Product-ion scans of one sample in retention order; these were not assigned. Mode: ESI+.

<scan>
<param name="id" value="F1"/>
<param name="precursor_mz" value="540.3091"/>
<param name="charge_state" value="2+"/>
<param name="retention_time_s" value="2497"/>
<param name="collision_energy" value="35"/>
<Mz>200.104 215.195 227.944 308.253 316.272 325.293 417.923 444.256 481.768 507.500 518.383 527.400 531.462 636.383 755.524 764.462 765.509 834.571 835.678 848.499 852.554 853.482 865.496 866.490</Mz>
<h>6.3 16.2 13.6 5.6 37.9 5.3 6.1 4.3 12.3 17.1 10.1 10.3 68.4 6.4 7.2 75.0 18.0 29.8 17.2 4.4 30.7 9.4 100.0 30.1</h>
</scan>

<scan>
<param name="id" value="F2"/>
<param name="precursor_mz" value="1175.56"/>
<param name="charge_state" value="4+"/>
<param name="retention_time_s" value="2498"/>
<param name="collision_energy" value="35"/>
<Mz>1029.690 1102.327 1103.085 1126.448 1142.608 1180.507 1223.474 1239.623 1250.792 1277.429 1318.551 1319.518 1329.027 1372.467 1374.535 1415.622 1469.576 1587.462 1911.187 1912.590 1919.258 1921.813 1929.419 1942.668 1947.300 1954.962 1970.078 1971.802 1978.273 1982.567 1986.521 1988.678 1991.223 1994.586 1998.124</Mz>
<h>18.2 100.0 6.5 10.0 4.4 9.2 5.4 6.2 22.4 21.5 50.5 6.1 8.2 49.8 12.4 31.4 47.2 6.5 7.8 15.1 4.8 4.1 15.2 4.7 9.6 4.9 8.5 4.6 6.8 5.0 9.1 14.8 5.3 75.2 5.9</h>
</scan>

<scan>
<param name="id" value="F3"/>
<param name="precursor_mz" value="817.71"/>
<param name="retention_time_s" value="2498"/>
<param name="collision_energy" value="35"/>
<Mz>575.411 602.001 614.110 649.521 685.360 699.050 699.958 706.597 719.687 731.951 732.598 734.326 735.147 756.528 784.796</Mz>
<h>9.4 8.0 6.0 5.0 5.7 21.0 4.4 4.0 6.9 100.0 83.6 24.6 25.5 20.1 82.6</h>
</scan>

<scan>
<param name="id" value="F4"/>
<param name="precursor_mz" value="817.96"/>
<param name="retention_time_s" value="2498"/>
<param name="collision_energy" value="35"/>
<Mz>575.367 602.123 614.056 649.602 698.807 699.480 719.887 723.187 732.170 732.986 734.456 735.187 749.549 756.550 784.882</Mz>
<h>5.2 5.5 6.1 4.7 5.3 4.5 10.9 4.3 79.3 16.1 16.2 7.9 4.8 45.1 100.0</h>
</scan>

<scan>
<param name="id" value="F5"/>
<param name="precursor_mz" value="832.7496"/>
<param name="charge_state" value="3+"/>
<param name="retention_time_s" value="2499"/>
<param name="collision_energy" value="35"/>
<Mz>341.188 742.558 1005.244 1078.790 1127.334</Mz>
<h>7.3 4.2 8.5 100.0 8.6</h>
</scan>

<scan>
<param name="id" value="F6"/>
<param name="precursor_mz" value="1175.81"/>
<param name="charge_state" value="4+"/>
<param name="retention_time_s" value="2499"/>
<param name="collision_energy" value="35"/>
<Mz>577.272 1029.667 1088.869 1100.212 1102.457 1103.174 1126.697 1142.819 1180.393 1207.374 1223.530 1239.964 1245.198 1250.930 1277.546 1306.738 1318.620 1372.640 1374.645 1415.683 1425.876 1469.669 1587.526 1945.416 1953.571 1984.370 1995.090</Mz>
<h>7.0 10.1 7.9 4.6 56.8 4.3 23.2 6.9 5.0 4.7 6.7 6.0 4.3 40.7 21.8 4.5 70.8 100.0 8.4 30.5 4.7 52.7 6.5 5.4 7.6 4.8 4.6</h>
</scan>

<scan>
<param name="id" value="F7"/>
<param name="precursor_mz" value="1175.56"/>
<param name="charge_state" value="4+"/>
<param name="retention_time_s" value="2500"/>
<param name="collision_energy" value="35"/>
<Mz>1029.310 1046.316 1102.396 1155.420 1180.418 1240.187 1250.951 1277.391 1306.634 1318.513 1319.514 1372.474 1415.292 1415.945 1469.541 1839.864 1870.630 1888.647 1917.582 1934.396 1937.808 1944.763 1946.950 1947.766 1962.525 1963.555 1965.741 1970.146 1977.982 1978.795 1982.965 1986.604 1994.345 1995.472 1996.350 1997.938</Mz>
<h>9.7 5.6 100.0 5.3 5.7 5.1 51.0 14.0 6.2 59.3 5.3 59.1 25.1 9.4 73.9 10.6 5.3 11.3 10.4 15.2 7.9 9.4 9.9 7.3 11.0 10.4 5.6 12.8 9.6 6.8 34.4 5.5 8.0 6.7 10.7 50.0</h>
</scan>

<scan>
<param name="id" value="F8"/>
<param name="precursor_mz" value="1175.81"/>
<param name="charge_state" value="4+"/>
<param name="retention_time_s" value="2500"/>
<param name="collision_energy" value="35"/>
<Mz>989.596 1046.179 1088.463 1100.104 1102.585 1126.193 1126.886 1142.650 1180.527 1236.815 1247.779 1251.008 1277.505 1306.596 1312.927 1318.718 1372.739 1373.766 1374.734 1415.645 1469.666 1847.653 1859.149 1870.864 1891.337 1905.296 1940.304 1948.109 1952.701 1966.206 1967.635 1975.385 1985.538 1991.555</Mz>
<h>4.3 4.8 4.5 5.3 56.8 5.7 7.8 10.2 9.1 7.4 4.5 51.0 19.3 5.9 5.3 76.8 100.0 6.1 5.6 34.6 48.2 8.2 13.7 5.5 9.2 6.2 12.6 4.8 16.4 7.7 23.7 4.6 5.3 36.6</h>
</scan>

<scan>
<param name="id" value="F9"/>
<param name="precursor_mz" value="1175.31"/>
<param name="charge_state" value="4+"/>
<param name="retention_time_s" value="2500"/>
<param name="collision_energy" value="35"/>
<Mz>1069.288 1102.233 1126.400 1161.490 1180.305 1250.714 1277.331 1318.344 1372.303 1374.421 1415.357 1469.484 1850.409 1886.777 1903.416 1915.781 1924.916 1929.178 1941.883 1943.264 1947.068 1950.060 1958.999 1960.631 1968.298 1973.324 1980.435 1981.896 1983.011 1984.449 1987.926 1991.814 1992.905 1994.792 1995.435 1997.728</Mz>
<h>12.6 80.1 16.4 11.1 9.8 61.9 22.9 61.3 92.8 12.0 43.7 100.0 10.6 21.9 20.8 38.1 15.5 11.6 18.8 19.4 16.6 73.0 95.9 28.6 8.1 32.6 22.4 14.0 18.1 13.3 17.7 40.5 25.4 14.7 41.7 19.6</h>
</scan>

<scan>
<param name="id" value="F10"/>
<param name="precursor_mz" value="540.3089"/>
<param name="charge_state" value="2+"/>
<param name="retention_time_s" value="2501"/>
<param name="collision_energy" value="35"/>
<Mz>200.062 215.113 228.116 308.241 316.200 325.360 418.048 444.274 472.869 481.680 507.428 518.457 522.525 527.374 531.472 636.469 755.509 764.497 765.442 834.548 835.626 848.474 852.597 853.585 865.453 866.566</Mz>
<h>5.3 13.5 13.0 7.7 33.7 5.1 7.9 4.1 7.5 7.2 15.6 8.5 4.6 10.5 75.8 8.4 5.2 85.1 18.8 30.3 19.2 5.2 33.1 8.1 100.0 23.4</h>
</scan>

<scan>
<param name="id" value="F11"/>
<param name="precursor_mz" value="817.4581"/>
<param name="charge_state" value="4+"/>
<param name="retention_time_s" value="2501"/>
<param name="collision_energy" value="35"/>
<Mz>575.324 614.204 649.395 699.156 719.823 731.886 732.636 734.388 735.083 756.508 784.783 786.311 893.084 935.725 953.265 959.369 1008.347 1046.202 1058.543 1059.654 1202.673 1268.582 1269.619 1914.773 1919.639 1928.124 1928.995 1932.242 1949.266 1973.866 1983.330 1986.496</Mz>
<h>6.6 5.1 4.6 15.5 11.1 51.5 54.6 17.7 10.1 25.2 100.0 4.7 11.7 9.8 6.0 23.7 68.3 15.0 9.5 6.1 7.2 4.8 4.1 9.8 4.3 7.7 29.3 8.1 6.6 4.1 4.1 4.2</h>
</scan>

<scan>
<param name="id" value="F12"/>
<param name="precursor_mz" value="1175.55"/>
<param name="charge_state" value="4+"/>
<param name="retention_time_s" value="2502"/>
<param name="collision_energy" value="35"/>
<Mz>577.349 1029.483 1061.982 1088.920 1098.096 1102.365 1103.237 1126.459 1143.087 1180.466 1239.715 1250.872 1277.305 1306.283 1318.444 1372.466 1374.350 1415.526 1469.438 1587.598 1813.732 1913.141 1922.783 1931.704 1933.073 1938.876 1943.793 1947.982 1954.748 1966.381 1975.331 1981.901 1987.871 1990.593 1997.980 1999.138</Mz>
<h>8.2 11.0 9.8 6.6 13.5 100.0 6.9 23.4 7.2 16.8 6.6 44.3 16.6 7.0 81.8 97.1 6.3 33.7 54.0 6.4 6.5 17.9 6.6 9.6 7.8 22.6 9.0 7.4 33.0 11.1 8.5 17.2 13.4 7.7 11.5 16.7</h>
</scan>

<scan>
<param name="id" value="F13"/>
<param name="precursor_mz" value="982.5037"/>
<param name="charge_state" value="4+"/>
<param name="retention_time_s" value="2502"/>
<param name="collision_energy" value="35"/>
<Mz>809.489 867.052 916.194 947.848 953.722 1040.388 1069.529 1070.600 1121.623 1127.212 1181.730 1182.749 1199.531 1205.267 1242.375 1247.929 1329.630 1373.351 1429.763 1430.500 1560.032 1878.348 1944.500 1946.032 1956.452 1961.712 1969.757 1970.854 1973.991 1977.944 1985.622 1993.030 1993.934 1997.106 1997.954 1999.433</Mz>
<h>9.7 18.6 25.7 10.7 46.2 22.7 34.3 8.0 11.0 24.9 30.8 6.3 12.5 49.2 8.4 100.0 6.5 7.8 10.6 9.1 13.7 8.0 9.3 8.7 8.4 21.1 18.2 11.1 12.5 29.1 13.2 12.0 12.3 31.1 15.0 9.0</h>
</scan>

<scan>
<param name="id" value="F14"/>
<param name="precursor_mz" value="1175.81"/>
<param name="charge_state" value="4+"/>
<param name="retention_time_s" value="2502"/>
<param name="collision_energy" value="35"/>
<Mz>577.304 810.197 968.278 1025.521 1029.809 1041.137 1088.965 1102.537 1104.054 1126.665 1142.962 1180.498 1209.569 1223.435 1239.887 1250.919 1277.528 1312.730 1318.675 1344.760 1372.679 1374.529 1415.787 1469.733 1587.584 1873.521 1947.520 1949.586 1954.109 1955.224 1961.734 1984.316 1987.392 1988.903 1993.189 1997.577</Mz>
<h>6.8 6.0 4.6 6.9 8.9 4.9 6.6 49.2 4.7 18.1 10.2 11.9 4.0 6.3 12.3 55.5 23.0 5.4 86.5 4.3 100.0 9.5 25.3 58.0 10.7 18.2 6.4 11.7 6.9 9.5 4.0 16.3 4.8 9.5 11.6 8.8</h>
</scan>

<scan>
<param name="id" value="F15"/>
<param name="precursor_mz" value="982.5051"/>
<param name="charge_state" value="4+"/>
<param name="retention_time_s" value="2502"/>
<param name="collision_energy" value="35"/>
<Mz>535.498 809.430 866.958 883.572 910.076 915.919 935.988 940.548 942.158 944.346 947.740 953.594 1008.451 1040.419 1069.494 1121.389 1126.995 1181.305 1182.644 1199.260 1205.028 1247.710 1299.788 1329.807 1373.325 1429.909 1559.801 1926.245 1957.124 1989.007 1990.161 1992.453 1993.840 1995.196 1996.328 1997.760</Mz>
<h>4.9 18.0 13.3 6.1 5.5 37.1 5.2 5.6 5.8 10.7 15.9 58.7 5.2 26.6 41.7 7.5 23.0 16.6 10.9 11.1 52.9 100.0 5.0 6.5 8.3 22.6 11.0 16.4 16.1 5.0 14.0 29.8 5.4 6.1 7.8 10.6</h>
</scan>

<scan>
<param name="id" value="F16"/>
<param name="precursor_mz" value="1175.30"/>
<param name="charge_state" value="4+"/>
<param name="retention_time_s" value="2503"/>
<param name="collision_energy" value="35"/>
<Mz>1100.536 1102.270 1126.462 1155.097 1250.756 1277.251 1306.432 1318.464 1372.415 1415.294 1469.468 1587.324 1881.639 1906.819 1920.873 1925.738 1934.109 1939.926 1947.043 1950.875 1954.763 1958.225 1965.140 1965.965 1968.979 1970.692 1972.746 1976.772 1980.007 1981.737 1984.401 1985.715 1990.804 1991.900 1992.606 1999.844</Mz>
<h>12.1 65.9 22.5 23.0 70.8 29.6 12.2 44.4 86.7 15.8 74.1 16.6 27.6 100.0 29.2 23.2 16.7 13.9 14.0 40.7 20.0 65.8 32.1 33.6 15.5 13.0 12.1 16.1 40.0 19.1 21.4 28.8 32.7 28.3 43.6 73.3</h>
</scan>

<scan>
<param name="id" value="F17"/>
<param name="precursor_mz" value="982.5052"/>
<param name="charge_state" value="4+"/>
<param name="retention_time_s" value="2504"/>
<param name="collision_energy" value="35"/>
<Mz>549.414 809.467 867.111 883.542 910.304 916.033 944.390 947.962 953.737 954.822 1034.686 1040.472 1065.312 1069.574 1070.588 1121.525 1122.230 1127.228 1178.884 1181.543 1182.603 1199.472 1205.203 1242.389 1247.875 1248.664 1249.774 1329.716 1373.470 1430.063 1560.173 1935.056 1945.404 1965.974 1971.269 1993.413</Mz>
<h>5.1 17.0 17.0 6.1 10.0 48.2 12.2 22.5 93.5 4.4 7.9 31.0 5.5 49.1 7.9 11.8 4.4 26.5 10.0 21.7 14.0 9.8 100.0 4.6 91.7 16.3 4.4 7.9 9.6 32.8 14.3 5.3 4.5 8.3 5.4 8.4</h>
</scan>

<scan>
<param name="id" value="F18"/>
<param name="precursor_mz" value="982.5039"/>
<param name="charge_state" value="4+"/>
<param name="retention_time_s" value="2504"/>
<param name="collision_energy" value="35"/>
<Mz>549.441 809.571 866.895 915.988 947.830 953.540 1034.568 1040.277 1069.599 1121.606 1127.049 1181.382 1182.807 1199.231 1205.095 1247.742 1373.320 1429.763 1559.978 1876.654 1902.235 1905.561 1924.859 1944.991 1948.581 1955.016 1961.040 1963.456 1964.109 1970.047 1972.194 1979.056 1983.211 1983.937 1988.553 1997.455</Mz>
<h>4.5 8.4 9.3 23.8 29.8 64.4 6.9 21.3 42.4 9.5 39.4 18.1 5.3 4.7 70.3 100.0 7.1 21.5 6.9 7.1 7.9 5.0 17.4 8.6 19.8 4.6 4.9 5.1 6.5 14.9 5.8 7.2 4.3 10.2 14.7 4.5</h>
</scan>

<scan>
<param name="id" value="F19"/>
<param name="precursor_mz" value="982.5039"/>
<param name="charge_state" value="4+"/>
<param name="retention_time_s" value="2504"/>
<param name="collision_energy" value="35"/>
<Mz>809.434 866.975 910.312 916.253 936.398 944.306 947.837 948.584 953.698 954.340 1034.720 1040.557 1069.513 1070.577 1121.465 1122.086 1127.374 1175.833 1181.675 1182.710 1199.474 1205.328 1206.438 1248.083 1373.552 1430.086 1560.160 1893.166 1918.596 1935.927 1940.506 1943.451 1951.740 1977.555 1983.484 1989.878</Mz>
<h>11.8 12.0 5.6 37.9 4.5 5.1 16.7 6.8 64.6 9.7 7.3 24.7 30.9 10.3 4.5 4.9 24.8 6.0 24.5 6.6 7.6 64.0 5.1 100.0 8.1 22.4 12.1 6.0 10.4 9.8 12.2 4.4 8.7 14.3 8.3 5.7</h>
</scan>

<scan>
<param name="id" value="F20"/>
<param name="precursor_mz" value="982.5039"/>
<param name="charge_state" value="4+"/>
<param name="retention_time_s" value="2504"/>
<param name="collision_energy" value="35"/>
<Mz>549.415 809.509 867.256 910.449 916.222 944.602 947.960 948.672 953.747 954.471 1034.734 1040.586 1069.534 1070.558 1121.450 1127.344 1181.711 1182.573 1199.143 1199.935 1205.549 1248.152 1374.424 1430.156 1560.186 1806.168 1936.679 1953.117 1964.310 1967.660 1968.853 1970.047 1977.245 1999.679</Mz>
<h>4.0 9.5 13.8 6.8 38.2 4.4 13.6 5.7 43.6 20.1 5.2 19.1 28.1 11.3 4.4 28.7 16.4 8.4 5.1 6.7 61.4 100.0 6.8 24.1 6.7 10.0 4.5 7.4 5.8 4.4 15.2 5.1 10.0 12.0</h>
</scan>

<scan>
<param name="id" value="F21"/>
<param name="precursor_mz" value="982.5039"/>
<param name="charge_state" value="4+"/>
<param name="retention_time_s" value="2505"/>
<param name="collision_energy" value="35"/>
<Mz>866.999 944.162 949.214 953.686 1040.203 1069.680 1119.068 1204.928 1247.701 1866.075 1912.498 1925.745 1940.884 1941.652 1948.998 1952.400 1959.130 1960.826 1966.628 1970.657 1973.674 1975.245 1977.010 1978.664 1983.348 1985.152 1985.862 1987.306 1988.824 1989.887 1991.506 1993.520 1995.085 1997.594 1998.654 1999.635</Mz>
<h>15.8 15.0 12.7 21.7 19.2 11.1 11.3 15.0 42.2 16.8 21.5 37.1 20.6 19.0 19.8 80.5 16.6 69.4 17.8 100.0 59.7 13.8 60.9 13.6 15.7 15.4 29.8 9.6 19.6 12.6 74.5 10.8 9.6 69.9 81.3 11.3</h>
</scan>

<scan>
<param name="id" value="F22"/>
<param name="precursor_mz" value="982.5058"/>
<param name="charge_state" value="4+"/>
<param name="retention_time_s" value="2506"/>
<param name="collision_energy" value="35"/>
<Mz>535.360 809.461 867.202 883.587 910.310 916.011 944.489 947.936 953.717 1040.484 1069.538 1070.558 1121.271 1121.957 1127.219 1175.750 1181.422 1182.592 1199.568 1205.307 1247.928 1249.299 1299.720 1329.754 1373.454 1429.831 1430.558 1559.638 1560.286 1943.598 1949.004 1980.818 1981.827 1994.640</Mz>
<h>4.5 11.1 13.4 4.1 9.8 30.6 4.3 13.2 78.0 28.8 38.0 8.7 4.3 5.0 31.8 5.4 21.2 13.7 6.6 71.7 100.0 6.4 4.9 4.5 10.4 12.0 6.2 4.2 12.7 4.7 5.5 7.8 5.2 9.0</h>
</scan>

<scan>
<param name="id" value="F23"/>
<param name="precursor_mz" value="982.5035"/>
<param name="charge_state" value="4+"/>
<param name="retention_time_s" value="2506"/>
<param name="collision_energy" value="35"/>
<Mz>549.458 809.504 866.945 910.066 915.874 936.002 947.849 953.598 954.432 1040.355 1069.583 1121.636 1126.975 1175.523 1181.263 1182.624 1199.424 1205.009 1247.738 1329.473 1373.170 1429.833 1559.877 1923.687 1928.818 1934.356 1956.379 1957.415 1968.402 1970.111 1971.984 1987.892 1988.940 1995.602 1998.857 1999.819</Mz>
<h>7.9 10.5 11.7 12.0 42.8 7.0 15.6 63.2 7.2 29.7 41.4 7.2 49.2 5.4 20.6 13.9 8.3 62.7 100.0 7.2 10.6 25.2 24.2 11.4 14.8 6.6 7.2 8.2 6.0 5.5 5.2 7.9 5.2 6.6 7.4 7.8</h>
</scan>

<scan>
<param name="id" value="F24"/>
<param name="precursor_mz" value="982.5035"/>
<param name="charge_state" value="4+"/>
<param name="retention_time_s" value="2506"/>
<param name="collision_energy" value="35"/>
<Mz>809.471 867.094 910.218 916.010 916.678 944.274 948.034 953.735 954.406 1040.595 1065.321 1069.614 1070.613 1121.431 1127.214 1181.620 1182.611 1183.691 1199.576 1205.316 1248.024 1249.169 1300.491 1373.277 1430.037 1560.038 1560.949 1976.685 1995.444 1997.020</Mz>
<h>11.0 9.0 6.0 22.4 7.2 5.4 16.0 48.3 9.8 25.3 5.2 26.0 9.9 7.0 30.2 23.9 7.1 5.1 8.4 61.6 100.0 5.2 4.3 6.5 23.9 20.6 5.0 13.9 11.2 8.2</h>
</scan>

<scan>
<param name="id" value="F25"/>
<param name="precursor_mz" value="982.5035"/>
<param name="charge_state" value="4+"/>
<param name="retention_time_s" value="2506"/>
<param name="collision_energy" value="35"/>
<Mz>535.513 809.480 810.609 867.531 910.464 916.185 936.489 944.441 947.998 953.732 954.352 1040.823 1069.611 1070.602 1121.471 1122.292 1127.199 1127.854 1175.973 1181.543 1182.148 1182.755 1199.444 1204.948 1205.565 1247.552 1248.254 1373.481 1430.089 1430.829 1560.108 1561.025 1980.592 1993.463 1997.300 1998.191</Mz>
<h>5.4 10.2 6.0 6.0 5.4 39.1 7.1 5.3 22.8 61.0 27.7 28.8 33.7 14.3 5.6 5.8 24.1 14.2 5.5 17.5 13.1 5.7 8.9 10.9 60.3 19.4 100.0 6.9 15.8 5.9 15.4 6.7 5.5 5.8 22.0 8.0</h>
</scan>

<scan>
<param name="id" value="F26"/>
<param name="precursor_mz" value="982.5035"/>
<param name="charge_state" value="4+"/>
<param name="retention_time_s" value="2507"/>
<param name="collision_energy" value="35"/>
<Mz>1929.868 1930.999 1937.007 1938.798 1941.683 1951.049 1953.998 1955.640 1956.546 1966.647 1973.517 1977.286 1980.758 1985.349 1987.956 1989.491 1990.785 1992.273 1993.103 1994.762 1996.354 1997.548 1998.378</Mz>
<h>22.6 6.0 5.3 11.6 4.4 21.8 4.2 20.7 7.2 6.5 5.6 22.3 27.6 33.2 8.7 8.3 7.5 15.3 56.1 100.0 8.4 7.8 18.0</h>
</scan>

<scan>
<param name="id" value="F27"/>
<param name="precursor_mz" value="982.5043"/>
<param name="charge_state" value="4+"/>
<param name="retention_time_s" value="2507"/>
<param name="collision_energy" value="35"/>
<Mz>809.493 861.432 867.092 910.442 916.093 947.868 953.849 1040.472 1069.552 1070.570 1121.321 1127.240 1175.642 1181.643 1182.686 1199.576 1205.336 1248.015 1249.138 1329.696 1373.635 1429.847 1430.512 1560.130 1945.974 1952.660 1954.928 1975.505 1981.120 1986.367 1987.164 1991.552</Mz>
<h>9.5 5.7 12.5 5.7 33.3 16.8 75.0 23.1 37.7 12.8 7.0 39.6 4.0 17.2 8.3 8.5 66.5 100.0 5.7 4.7 10.5 11.4 13.5 12.6 4.6 5.7 9.6 7.8 5.6 5.5 9.2 4.4</h>
</scan>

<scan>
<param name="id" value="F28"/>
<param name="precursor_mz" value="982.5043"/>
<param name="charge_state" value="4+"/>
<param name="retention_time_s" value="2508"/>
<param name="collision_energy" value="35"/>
<Mz>535.463 809.508 810.484 867.178 910.180 916.157 944.674 948.140 953.889 1040.552 1065.400 1069.496 1070.568 1122.044 1127.334 1175.996 1181.649 1182.689 1183.735 1199.628 1205.428 1242.592 1247.580 1248.245 1373.559 1429.767 1430.514 1560.027 1560.854 1892.942 1953.742 1995.550</Mz>
<h>4.4 11.9 4.1 12.2 4.4 42.9 5.2 26.1 91.6 29.8 5.4 31.8 17.6 9.3 34.2 5.0 27.8 10.3 5.0 10.9 78.7 4.5 10.0 100.0 8.9 10.0 14.3 13.4 9.4 4.1 4.4 9.8</h>
</scan>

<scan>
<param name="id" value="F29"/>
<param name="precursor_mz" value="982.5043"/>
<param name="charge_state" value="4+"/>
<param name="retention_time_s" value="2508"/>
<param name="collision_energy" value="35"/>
<Mz>878.577 919.696 1199.249 1205.095 1247.783 1373.156 1859.375 1876.991 1885.137 1907.804 1917.925 1926.703 1931.867 1934.091 1938.984 1940.402 1941.375 1944.247 1946.305 1959.448 1962.475 1966.034 1967.159 1968.585 1972.395 1974.412 1975.582 1980.064 1980.788 1984.396 1986.905 1987.625 1992.018 1993.850 1996.610 1999.348</Mz>
<h>8.4 7.2 8.7 9.1 11.1 8.8 12.4 7.9 17.9 21.2 6.2 16.0 92.4 13.4 43.3 6.1 7.5 51.5 7.0 40.3 25.6 24.1 16.0 6.1 14.4 20.0 31.2 11.3 25.2 15.8 13.5 7.4 11.1 7.5 15.1 100.0</h>
</scan>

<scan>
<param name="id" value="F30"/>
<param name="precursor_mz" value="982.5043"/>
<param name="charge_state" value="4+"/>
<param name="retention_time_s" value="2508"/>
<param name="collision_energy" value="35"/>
<Mz>809.491 810.418 867.354 910.544 916.355 936.357 948.172 954.015 1040.745 1069.546 1070.552 1122.063 1127.507 1176.324 1181.713 1182.569 1183.731 1199.878 1205.655 1248.325 1373.646 1374.452 1430.162 1430.984 1560.268 1560.924 1923.650 1964.193 1967.053 1975.870 1987.631 1998.762</Mz>
<h>8.6 6.1 12.3 6.5 32.2 5.4 20.0 68.8 22.7 19.8 13.8 8.4 42.4 4.3 10.5 11.7 4.7 8.8 69.6 100.0 6.6 4.2 11.7 12.3 9.3 9.7 5.3 6.1 17.1 5.4 4.3 8.0</h>
</scan>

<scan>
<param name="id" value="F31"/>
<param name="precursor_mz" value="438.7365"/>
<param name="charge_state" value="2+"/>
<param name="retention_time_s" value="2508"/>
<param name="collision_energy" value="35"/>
<Mz>188.015 204.999 326.286 415.253 429.780 462.305 672.480 673.496</Mz>
<h>11.2 23.8 5.6 43.8 10.7 42.1 100.0 8.4</h>
</scan>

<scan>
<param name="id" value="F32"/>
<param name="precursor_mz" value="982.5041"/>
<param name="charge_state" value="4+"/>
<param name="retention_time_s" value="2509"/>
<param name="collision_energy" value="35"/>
<Mz>809.413 867.068 910.643 916.495 944.603 948.370 953.799 954.403 1040.762 1069.438 1070.465 1071.518 1121.822 1127.170 1127.797 1181.925 1182.759 1200.138 1204.947 1205.651 1247.778 1248.397 1373.810 1430.141 1430.825 1560.228 1561.081 1955.089 1962.535 1973.495 1990.519 1994.976 1998.577</Mz>
<h>6.8 8.5 6.5 24.4 5.2 12.7 39.3 30.5 27.8 21.9 11.4 4.1 11.9 10.2 14.7 20.9 5.0 5.2 4.9 55.8 7.4 100.0 10.8 10.3 9.5 6.2 5.1 6.1 15.2 4.1 8.6 17.6 11.5</h>
</scan>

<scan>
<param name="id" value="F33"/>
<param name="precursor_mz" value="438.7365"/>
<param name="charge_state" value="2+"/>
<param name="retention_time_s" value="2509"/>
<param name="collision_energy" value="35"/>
<Mz>188.146 205.073 326.314 415.282 429.981 462.323 672.411 673.440</Mz>
<h>13.4 25.4 6.0 39.5 8.8 43.6 100.0 7.6</h>
</scan>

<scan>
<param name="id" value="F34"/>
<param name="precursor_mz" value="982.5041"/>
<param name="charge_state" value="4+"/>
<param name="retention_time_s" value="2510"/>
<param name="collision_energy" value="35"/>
<Mz>809.464 810.451 867.841 916.531 936.886 948.266 953.538 954.400 1040.974 1069.562 1070.633 1071.638 1122.404 1127.741 1182.347 1183.735 1200.130 1205.920 1248.652 1374.003 1430.392 1431.097 1560.611 1561.545 1972.187 1988.426</Mz>
<h>6.0 4.7 9.5 27.8 4.0 13.5 4.7 63.3 26.7 14.6 13.6 7.7 6.0 30.2 24.5 4.7 7.4 55.4 100.0 6.0 9.0 9.2 9.6 6.0 6.0 5.0</h>
</scan>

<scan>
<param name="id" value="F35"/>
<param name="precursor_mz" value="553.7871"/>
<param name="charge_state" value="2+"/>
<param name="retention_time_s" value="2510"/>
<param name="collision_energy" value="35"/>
<Mz>279.151 326.252 414.824 474.272 478.203 479.488 488.328 535.978 544.751 629.476 757.533 828.480 975.597</Mz>
<h>4.4 8.7 6.0 11.0 4.9 16.4 100.0 5.9 12.8 9.0 15.7 32.7 6.6</h>
</scan>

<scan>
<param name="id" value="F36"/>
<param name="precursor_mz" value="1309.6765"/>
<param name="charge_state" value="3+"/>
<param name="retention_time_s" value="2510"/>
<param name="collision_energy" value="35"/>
<Mz>754.836 755.457 883.516 924.601 1069.575 1070.549 1121.880 1205.321 1248.118 1364.050 1364.789 1365.917 1373.904 1416.224 1421.497 1430.074 1430.854 1492.812 1551.445 1559.624 1560.402 1620.690 1690.112 1691.028 1748.892 1749.872 1771.798 1772.571 1798.775 1807.295 1808.149 1871.715 1907.634 1983.839 1986.853 1995.931</Mz>
<h>7.9 8.1 15.2 7.8 19.6 9.6 16.9 10.9 25.2 7.6 17.0 9.6 14.6 8.9 22.8 100.0 22.2 13.3 10.9 8.5 76.0 14.1 21.9 13.2 13.9 7.6 29.6 13.0 15.2 45.6 23.0 28.4 7.6 9.8 8.9 16.4</h>
</scan>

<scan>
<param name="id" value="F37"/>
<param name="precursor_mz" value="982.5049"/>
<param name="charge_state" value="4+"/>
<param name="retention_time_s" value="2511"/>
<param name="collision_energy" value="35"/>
<Mz>549.367 809.486 810.601 867.172 867.849 910.383 916.413 936.566 944.699 947.878 948.579 954.012 1034.794 1040.628 1069.534 1070.525 1126.990 1127.623 1181.756 1182.491 1183.640 1199.792 1205.620 1247.721 1248.381 1373.548 1374.379 1430.129 1430.930 1560.631 1946.753 1988.492 1990.975</Mz>
<h>4.0 8.6 6.4 9.1 4.9 5.2 30.7 4.7 6.7 10.8 10.1 79.1 4.4 25.7 27.1 15.3 7.6 31.9 23.7 13.1 4.7 9.2 72.5 7.6 100.0 4.1 5.2 14.9 8.6 6.6 5.4 12.0 6.0</h>
</scan>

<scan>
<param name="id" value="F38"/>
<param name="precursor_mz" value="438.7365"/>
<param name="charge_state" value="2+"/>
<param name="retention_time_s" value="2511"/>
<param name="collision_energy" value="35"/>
<Mz>188.092 205.104 326.302 415.297 416.210 429.890 462.239 672.441 673.467</Mz>
<h>15.0 24.1 5.1 38.5 4.7 8.7 46.0 100.0 10.6</h>
</scan>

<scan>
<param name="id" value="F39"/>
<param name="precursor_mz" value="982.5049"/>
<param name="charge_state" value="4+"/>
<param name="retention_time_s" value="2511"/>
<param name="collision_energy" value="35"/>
<Mz>535.650 809.504 810.514 867.646 916.631 945.013 948.045 948.648 953.642 954.329 1040.502 1041.120 1069.511 1070.558 1071.589 1121.969 1122.653 1127.776 1181.891 1182.513 1199.806 1200.519 1205.950 1248.051 1248.692 1374.565 1430.051 1431.050 1560.752 1561.503 1986.723 1991.137 1993.128 1994.091 1994.805 1996.987</Mz>
<h>6.5 7.5 6.2 11.1 31.0 5.0 10.4 8.7 7.8 61.6 5.1 23.7 14.1 20.3 5.7 8.4 7.1 37.5 7.1 15.7 5.8 8.0 61.8 14.1 100.0 6.6 7.1 16.0 9.3 5.5 5.8 4.9 9.6 5.9 13.4 7.1</h>
</scan>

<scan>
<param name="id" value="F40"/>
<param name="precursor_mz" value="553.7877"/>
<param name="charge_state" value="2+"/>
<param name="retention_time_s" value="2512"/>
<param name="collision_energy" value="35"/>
<Mz>326.219 414.818 474.332 478.391 479.519 488.332 535.987 544.979 629.330 757.427 828.468 975.517</Mz>
<h>9.5 6.3 9.4 4.6 14.6 100.0 6.8 14.6 10.1 13.9 27.7 6.6</h>
</scan>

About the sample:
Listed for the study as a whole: food metagenome, blank sample
Mass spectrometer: LTQ-FT (Thermo Fisher Scientific)
This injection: organism: food metagenome; food: Yogurt
Study: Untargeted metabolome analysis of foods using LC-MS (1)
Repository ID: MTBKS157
